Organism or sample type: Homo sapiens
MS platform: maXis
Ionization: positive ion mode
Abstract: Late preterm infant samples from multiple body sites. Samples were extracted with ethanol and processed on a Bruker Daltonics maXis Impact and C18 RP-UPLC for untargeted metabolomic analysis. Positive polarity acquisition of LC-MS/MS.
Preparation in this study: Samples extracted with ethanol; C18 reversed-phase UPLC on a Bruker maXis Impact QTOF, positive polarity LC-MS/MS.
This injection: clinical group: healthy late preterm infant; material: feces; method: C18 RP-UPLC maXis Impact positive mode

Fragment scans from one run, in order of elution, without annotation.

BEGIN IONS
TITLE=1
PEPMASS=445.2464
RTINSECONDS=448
445.246 27
443.348 100
390.185 2
389.182 12
371.172 2
343.175 2
333.118 5
316.111 1
315.107 8
287.110 2
277.053 1
259.042 7
179.073 8
177.034 2
END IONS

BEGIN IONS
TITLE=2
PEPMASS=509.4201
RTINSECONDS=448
441.171 8
397.180 3
367.094 7
341.114 3
327.211 6
303.098 3
297.204 6
296.705 29
296.203 100
285.049 3
274.188 4
205.098 3
183.216 4
180.996 5
177.119 22
134.094 6
133.090 62
113.136 3
90.066 3
89.062 51
85.103 12
71.088 9
END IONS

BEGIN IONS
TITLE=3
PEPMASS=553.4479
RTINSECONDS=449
509.421 4
371.241 6
340.732 25
340.231 64
327.209 6
318.217 6
221.145 6
183.215 10
180.996 6
177.118 34
134.094 7
133.090 100
127.152 7
117.094 6
113.136 5
111.120 5
99.121 5
90.066 6
89.062 71
87.046 4
85.103 12
71.088 5
END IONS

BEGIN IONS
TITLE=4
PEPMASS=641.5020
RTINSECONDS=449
638.431 6
592.396 7
459.292 7
442.240 5
429.288 12
428.785 27
428.286 75
337.117 18
326.212 6
325.207 25
221.146 7
217.112 7
183.217 17
177.118 47
134.094 6
133.090 100
127.152 7
117.096 8
113.136 7
89.062 55
85.104 16
71.088 8
END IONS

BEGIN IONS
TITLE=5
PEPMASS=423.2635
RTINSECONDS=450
311.135 1
255.070 2
237.059 4
199.007 15
183.000 1
181.998 4
180.995 100
171.010 1
163.988 1
162.984 35
154.003 2
152.999 47
134.988 12
END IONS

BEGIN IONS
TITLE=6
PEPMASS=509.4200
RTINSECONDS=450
441.169 11
397.175 6
367.092 6
349.087 4
327.213 8
297.205 6
296.704 22
296.201 74
283.183 7
274.185 5
183.216 13
180.994 4
178.121 4
177.118 30
134.092 6
133.090 100
127.152 7
113.134 6
99.119 4
89.062 83
85.103 19
71.088 10
END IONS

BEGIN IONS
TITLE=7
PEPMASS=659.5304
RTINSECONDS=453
659.531 11
642.504 8
641.499 25
459.292 12
315.298 7
271.271 10
265.170 5
227.244 5
221.145 13
183.217 20
178.121 5
177.117 48
134.093 6
133.089 100
127.151 7
117.094 5
113.136 5
99.119 4
89.062 54
87.047 4
85.103 11
71.088 5
END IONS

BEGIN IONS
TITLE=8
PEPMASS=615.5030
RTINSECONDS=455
615.501 6
598.477 6
597.473 21
415.265 19
371.239 4
327.209 4
315.298 7
271.270 9
265.172 4
227.244 5
221.144 11
183.216 16
178.121 4
177.117 54
134.093 5
133.089 100
127.152 5
117.094 6
113.134 3
99.119 4
89.062 53
85.103 6
END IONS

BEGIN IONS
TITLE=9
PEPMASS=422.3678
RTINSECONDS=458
355.293 5
239.156 16
237.061 7
199.002 11
195.128 6
180.995 100
177.118 15
162.983 31
153.000 28
151.101 4
134.987 7
134.092 8
133.090 69
127.150 4
121.105 4
109.104 4
89.062 78
85.104 20
83.089 4
71.088 10
END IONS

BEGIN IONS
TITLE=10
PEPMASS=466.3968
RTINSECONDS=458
463.308 7
431.254 4
421.367 6
341.190 4
283.183 20
239.153 13
195.130 5
183.217 6
180.990 4
177.117 30
134.090 5
133.089 100
107.076 6
89.062 90
85.102 15
END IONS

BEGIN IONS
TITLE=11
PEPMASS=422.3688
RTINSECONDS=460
239.154 13
199.006 21
195.132 6
180.995 100
177.117 15
162.984 35
152.998 36
134.986 11
133.090 54
107.071 6
89.062 41
71.088 6
END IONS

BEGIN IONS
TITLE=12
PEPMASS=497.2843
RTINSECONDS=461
497.284 100
495.341 1
495.278 1
442.225 3
441.218 12
441.155 1
424.209 1
423.214 2
396.216 1
395.214 4
385.151 1
379.192 1
367.218 1
367.141 2
295.156 1
293.143 1
283.186 1
239.154 1
177.123 1
133.090 1
89.063 1
END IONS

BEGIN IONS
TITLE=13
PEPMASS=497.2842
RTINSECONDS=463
497.284 100
495.337 1
442.222 3
441.221 15
423.207 2
396.214 1
395.210 4
385.157 2
368.216 1
367.221 3
367.140 3
295.158 1
293.143 2
283.183 2
261.114 1
177.116 1
141.059 1
133.090 1
89.062 2
END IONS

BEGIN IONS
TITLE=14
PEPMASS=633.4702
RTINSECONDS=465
633.469 100
631.437 6
631.255 4
630.253 11
630.168 1
411.139 1
410.139 2
409.133 1
337.114 2
335.195 1
317.187 1
262.125 2
261.114 2
191.074 1
177.116 2
166.092 1
133.089 3
89.061 2
END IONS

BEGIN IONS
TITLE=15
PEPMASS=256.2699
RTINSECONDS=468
256.270 100
105.035 5
102.094 21
88.079 6
END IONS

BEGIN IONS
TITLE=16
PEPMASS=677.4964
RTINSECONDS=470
677.497 81
675.472 1
675.417 1
367.150 1
366.150 21
365.144 100
365.076 2
338.116 8
337.113 46
243.108 1
END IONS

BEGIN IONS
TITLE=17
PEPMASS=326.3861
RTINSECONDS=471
326.386 100
215.028 2
187.227 3
186.226 20
184.210 3
105.035 1
END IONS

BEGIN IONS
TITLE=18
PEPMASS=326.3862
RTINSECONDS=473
326.387 100
215.021 1
197.018 2
187.232 3
186.226 21
184.210 2
END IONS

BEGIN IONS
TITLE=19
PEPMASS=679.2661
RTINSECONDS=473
677.745 1
677.498 51
367.145 3
366.148 24
365.144 100
339.119 2
338.116 11
337.113 49
243.104 1
END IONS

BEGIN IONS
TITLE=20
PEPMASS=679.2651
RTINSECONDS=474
677.497 56
367.148 2
366.148 24
365.145 100
338.117 9
337.112 42
END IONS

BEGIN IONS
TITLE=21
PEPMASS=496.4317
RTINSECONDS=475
494.576 47
283.182 44
213.077 58
177.117 84
133.089 81
89.062 100
END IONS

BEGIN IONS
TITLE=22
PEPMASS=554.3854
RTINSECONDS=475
554.386 100
552.357 2
552.229 1
551.884 2
551.372 4
389.258 2
133.089 3
117.094 2
END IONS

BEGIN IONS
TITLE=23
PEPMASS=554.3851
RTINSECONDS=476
554.384 100
552.385 2
551.871 3
551.385 5
389.261 2
133.088 3
89.061 2
END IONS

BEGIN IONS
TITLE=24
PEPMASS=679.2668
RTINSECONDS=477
677.496 18
367.205 2
367.152 4
366.147 21
365.144 100
338.117 11
337.112 47
243.109 1
END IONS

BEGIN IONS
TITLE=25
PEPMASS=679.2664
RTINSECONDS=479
677.495 19
367.151 2
366.146 21
365.144 100
339.125 1
338.116 10
337.112 44
89.062 1
END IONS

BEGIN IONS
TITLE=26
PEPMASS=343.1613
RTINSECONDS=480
215.030 4
164.084 12
163.078 98
106.037 4
105.036 100
END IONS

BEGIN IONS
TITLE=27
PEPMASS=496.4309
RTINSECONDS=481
494.342 51
493.341 86
439.202 84
283.182 64
177.114 33
133.089 100
105.037 36
89.062 70
END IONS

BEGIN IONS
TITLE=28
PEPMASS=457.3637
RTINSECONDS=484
457.359 100
455.361 23
440.363 3
439.362 4
422.359 10
421.354 16
175.152 2
173.132 3
149.137 3
149.063 4
137.101 3
134.105 3
133.105 4
121.069 3
105.036 4
END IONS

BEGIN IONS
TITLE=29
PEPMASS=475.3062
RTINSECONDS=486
473.304 3
472.345 9
419.245 10
365.188 4
364.182 16
363.179 93
308.119 25
307.117 100
252.056 8
251.052 68
213.008 3
185.011 4
157.016 5
147.120 5
139.007 8
105.037 3
89.026 4
END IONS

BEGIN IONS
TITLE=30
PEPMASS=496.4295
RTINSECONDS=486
493.339 9
442.225 25
441.219 100
393.198 24
386.155 8
385.156 35
366.208 9
365.202 64
364.183 9
337.219 12
329.089 9
285.285 13
283.179 16
269.142 9
251.039 8
177.116 25
133.088 33
101.062 12
89.062 25
85.104 17
END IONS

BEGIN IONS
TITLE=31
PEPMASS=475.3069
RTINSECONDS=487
473.343 10
472.349 10
420.247 7
419.243 14
364.182 20
363.181 100
308.121 16
308.087 5
307.117 90
269.062 5
252.052 10
251.053 83
213.008 8
185.012 7
157.015 6
149.139 5
139.005 6
END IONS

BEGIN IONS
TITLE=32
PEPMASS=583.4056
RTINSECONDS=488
583.406 100
581.399 2
581.303 1
580.906 3
580.452 1
580.398 5
563.388 1
558.028 1
487.338 1
447.307 1
410.269 1
389.258 1
337.113 1
267.165 3
195.108 1
175.138 1
133.087 1
117.094 3
END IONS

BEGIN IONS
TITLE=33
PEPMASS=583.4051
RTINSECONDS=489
583.405 100
581.400 2
580.893 2
580.398 3
505.349 1
447.307 2
389.262 1
331.214 1
267.162 2
233.178 1
175.135 1
133.090 1
118.097 1
117.094 3
END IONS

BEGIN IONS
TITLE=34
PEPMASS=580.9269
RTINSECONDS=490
579.413 33
578.385 66
563.393 41
505.344 38
447.299 48
389.252 49
337.112 95
331.219 44
267.161 34
233.180 71
175.136 100
117.092 46
99.084 51
END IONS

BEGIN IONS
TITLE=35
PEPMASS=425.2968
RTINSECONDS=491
425.295 100
365.145 3
199.005 3
180.993 23
162.983 8
152.998 13
134.987 3
END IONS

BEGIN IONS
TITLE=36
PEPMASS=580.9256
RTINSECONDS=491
579.357 28
577.884 27
506.353 42
505.349 28
447.296 29
437.236 36
389.256 62
357.264 31
331.214 29
267.161 43
262.998 100
233.180 29
175.137 55
117.092 44
END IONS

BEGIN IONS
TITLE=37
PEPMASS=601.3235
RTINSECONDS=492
601.323 100
546.260 4
545.260 17
528.250 4
527.248 14
501.268 4
500.258 3
499.252 9
472.186 3
471.184 11
445.199 1
443.188 3
369.117 1
365.145 3
316.107 4
315.104 36
261.115 1
260.042 1
259.039 15
197.081 1
179.072 11
177.031 3
END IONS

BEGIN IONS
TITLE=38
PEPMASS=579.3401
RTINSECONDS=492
449.204 9
393.139 4
375.128 6
337.074 4
320.069 3
319.064 13
293.120 3
291.068 4
281.012 4
264.004 8
263.001 100
244.989 17
237.057 11
236.010 2
235.005 27
219.010 8
216.993 7
199.004 8
181.996 2
180.993 38
162.983 8
152.998 7
END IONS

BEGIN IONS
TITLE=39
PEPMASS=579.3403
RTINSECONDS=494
449.202 7
393.140 6
375.129 5
337.073 3
319.064 12
293.122 3
291.068 3
281.011 4
275.075 2
264.003 10
263.001 100
244.989 19
237.057 9
235.005 35
219.009 7
216.993 6
199.005 8
191.014 3
189.000 2
180.993 48
162.982 6
152.998 6
END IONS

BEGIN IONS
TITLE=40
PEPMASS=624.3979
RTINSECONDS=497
622.041 100
558.028 3
541.015 1
540.015 10
477.998 4
476.001 2
455.996 2
415.977 1
413.983 1
393.977 2
END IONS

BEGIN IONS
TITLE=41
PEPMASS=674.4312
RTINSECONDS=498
674.427 36
671.473 6
671.409 4
489.346 4
411.149 4
366.140 4
365.144 100
338.110 3
337.113 43
186.081 3
125.002 3
89.060 4
END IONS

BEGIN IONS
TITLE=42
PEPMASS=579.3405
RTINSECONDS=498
577.392 13
449.198 3
437.236 7
393.141 6
337.074 3
319.064 14
293.124 5
291.069 5
281.013 4
264.003 10
263.000 100
244.990 25
237.059 10
236.009 5
235.005 35
219.010 9
216.993 11
199.004 12
180.993 46
162.983 14
152.998 9
115.077 4
END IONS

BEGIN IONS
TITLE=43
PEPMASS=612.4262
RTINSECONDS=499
612.427 100
610.354 4
609.897 3
609.386 8
608.886 4
445.322 2
180.991 3
133.088 2
125.003 2
117.093 5
END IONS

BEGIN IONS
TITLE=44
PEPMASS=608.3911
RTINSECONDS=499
608.384 100
605.409 13
605.337 7
564.419 6
489.337 6
463.250 6
447.308 6
401.298 5
357.266 10
337.114 11
323.091 12
267.160 6
233.182 7
175.137 11
125.002 7
117.092 9
115.079 7
END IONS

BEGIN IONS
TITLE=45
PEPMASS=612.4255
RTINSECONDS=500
612.425 100
610.351 3
609.928 2
609.877 1
609.375 7
609.352 6
608.885 3
564.391 1
337.110 1
323.088 2
315.105 1
313.203 2
275.031 1
269.143 1
180.990 1
179.072 1
175.140 1
117.092 3
END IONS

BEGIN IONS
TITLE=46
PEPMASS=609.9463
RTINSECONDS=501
608.384 100
607.414 9
603.421 5
577.407 9
489.348 7
447.297 6
445.317 8
401.296 10
389.259 6
383.285 6
367.122 7
337.109 5
323.095 9
313.202 5
283.268 5
233.180 8
180.994 12
175.135 13
155.076 8
125.003 6
117.092 17
89.061 6
END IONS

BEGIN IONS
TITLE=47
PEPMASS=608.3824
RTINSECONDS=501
608.384 100
605.420 9
605.352 7
507.274 7
505.340 7
489.347 6
455.175 6
417.250 6
411.153 7
401.296 12
389.259 7
367.115 8
366.148 6
337.112 7
323.096 11
233.177 7
209.058 9
186.129 6
175.135 17
133.088 7
117.093 18
115.078 6
END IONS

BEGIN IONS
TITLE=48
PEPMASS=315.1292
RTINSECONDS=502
150.066 11
149.062 100
106.039 4
105.035 38
95.054 2
77.039 2
END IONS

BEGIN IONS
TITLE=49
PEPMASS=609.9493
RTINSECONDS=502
608.379 100
607.449 6
563.379 7
489.351 14
447.305 7
445.318 12
417.245 14
389.262 10
367.121 8
357.266 8
339.257 7
331.214 7
323.093 10
283.270 8
265.123 9
233.177 14
209.062 11
180.992 6
175.136 13
125.002 7
117.092 19
115.075 6
END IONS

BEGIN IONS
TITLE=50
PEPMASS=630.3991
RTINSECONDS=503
630.396 100
628.429 4
627.456 8
627.406 5
621.435 5
597.358 5
596.329 4
595.332 5
577.408 7
543.226 4
533.383 7
499.196 4
489.346 9
455.170 5
445.312 4
411.157 7
367.114 5
323.093 5
261.120 4
169.031 8
133.088 7
131.074 4
END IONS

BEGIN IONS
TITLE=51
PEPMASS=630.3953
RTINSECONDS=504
630.396 100
628.423 24
627.429 4
622.434 4
621.430 6
595.331 4
578.414 4
559.391 5
533.378 7
499.198 4
489.348 11
455.179 4
445.327 10
411.144 7
401.291 5
367.119 5
323.090 5
169.029 4
151.015 3
133.088 4
125.003 5
85.104 6
END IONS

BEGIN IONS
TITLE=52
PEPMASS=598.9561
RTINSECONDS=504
597.360 100
563.392 15
545.255 7
505.339 24
448.300 8
447.302 21
389.259 24
371.248 14
365.143 15
331.221 15
315.108 15
313.204 20
233.177 15
175.138 23
157.125 9
157.105 9
133.089 19
117.093 42
115.077 15
99.084 12
89.061 10
87.047 13
END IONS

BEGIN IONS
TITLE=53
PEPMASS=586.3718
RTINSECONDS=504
586.368 100
577.403 6
559.404 8
533.367 7
499.196 6
489.348 12
481.265 7
455.171 7
445.319 16
411.147 10
401.294 15
367.115 14
337.107 8
331.180 6
323.094 9
175.136 5
157.126 8
125.002 7
117.093 6
115.079 6
108.090 5
87.046 8
END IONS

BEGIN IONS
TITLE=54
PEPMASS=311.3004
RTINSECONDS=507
270.286 10
163.149 5
150.139 5
149.063 100
135.119 8
121.102 5
109.104 5
107.086 6
105.035 33
97.104 6
85.104 5
81.068 6
END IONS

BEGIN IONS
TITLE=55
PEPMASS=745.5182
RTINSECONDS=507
745.519 100
743.530 2
731.518 5
365.138 2
337.111 2
310.289 2
184.076 19
149.062 2
133.089 3
END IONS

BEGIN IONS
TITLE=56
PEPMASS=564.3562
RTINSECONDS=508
564.357 100
562.382 22
561.424 7
543.227 8
533.369 7
499.204 8
489.349 12
455.175 10
445.327 13
411.145 7
401.298 10
367.122 10
337.109 7
331.175 7
323.088 8
266.152 7
251.125 10
207.141 23
207.103 10
169.030 7
133.090 7
125.004 9
END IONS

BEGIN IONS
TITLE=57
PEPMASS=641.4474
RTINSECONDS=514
641.445 100
639.433 2
639.375 2
638.434 1
621.430 2
563.387 1
505.344 1
447.298 2
389.253 2
371.248 1
338.114 1
337.111 4
331.207 1
325.204 6
283.274 1
233.177 1
186.128 1
175.136 3
157.108 1
117.094 3
115.076 1
END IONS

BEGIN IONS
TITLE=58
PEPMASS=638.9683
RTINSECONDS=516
637.402 45
636.440 17
635.441 25
621.426 39
563.384 31
505.349 26
448.307 19
447.299 41
389.258 46
371.246 41
337.109 62
331.213 28
325.206 51
313.206 18
233.179 47
186.127 24
175.136 88
157.125 30
157.108 26
117.092 100
115.077 27
99.083 17
END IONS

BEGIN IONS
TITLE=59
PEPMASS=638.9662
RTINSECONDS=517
637.404 52
635.415 21
621.432 43
563.386 50
505.344 47
447.297 55
429.282 25
390.260 17
389.259 47
338.111 20
337.109 71
331.214 25
325.206 61
313.204 22
291.228 21
255.159 22
233.180 28
186.124 19
175.134 67
157.108 27
117.092 100
108.089 20
END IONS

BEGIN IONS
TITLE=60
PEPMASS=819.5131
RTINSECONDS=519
819.510 100
817.540 2
338.116 1
337.107 3
186.081 2
185.082 1
184.077 18
END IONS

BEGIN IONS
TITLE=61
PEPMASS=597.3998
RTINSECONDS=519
597.400 100
595.390 7
END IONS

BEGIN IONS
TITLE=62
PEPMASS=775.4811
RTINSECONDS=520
775.485 100
773.572 2
773.501 2
772.532 2
337.107 4
184.077 38
END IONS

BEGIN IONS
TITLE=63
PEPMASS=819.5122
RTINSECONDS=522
819.509 100
817.581 3
816.468 2
338.112 2
337.111 6
185.079 3
184.077 18
END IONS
